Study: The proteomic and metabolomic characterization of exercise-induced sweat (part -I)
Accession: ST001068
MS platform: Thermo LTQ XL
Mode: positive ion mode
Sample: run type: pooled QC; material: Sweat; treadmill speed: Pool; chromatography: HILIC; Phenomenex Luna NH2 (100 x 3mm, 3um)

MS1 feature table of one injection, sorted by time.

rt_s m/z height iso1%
1121 83.060 1.0e5 -
1122 87.092 1.0e5 -
1126 87.092 9.4e4 -
1127 124.086 1.3e5 -
1130 186.867 1.2e5 -
1130 73.076 1.0e5 -
1130 195.122 1.4e5 -
1131 124.086 1.3e5 -
1131 72.081 1.1e5 -
1133 86.096 1.1e5 -
1134 87.091 1.3e5 -
1138 87.091 1.4e5 -
1141 90.055 1.1e5 -
1142 87.091 1.2e5 -
1144 90.091 9.2e4 -
1145 87.091 1.4e5 -
1147 124.087 1.3e5 -
1147 70.065 9.3e4 -
1147 87.092 1.1e5 -
1148 86.096 1.4e5 -
1148 72.081 8.9e4 -
1151 186.876 1.4e5 -
1151 86.096 1.1e5 -
1152 90.055 1.2e5 -
1153 73.076 9.4e4 -
1154 72.080 1.0e5 -
1155 186.880 1.3e5 -
1155 217.104 1.3e5 -
1155 86.096 1.1e5 -
1155 73.076 8.7e4 -
1157 90.091 9.0e4 -
1158 87.091 1.4e5 -
1158 84.081 9.6e4 -
1159 72.081 8.1e4 -
1159 217.105 1.4e5 -
1161 90.055 1.3e5 -
1161 73.076 9.1e4 -
1162 186.888 1.3e5 -
1162 124.087 1.1e5 -
1163 217.104 1.2e5 -
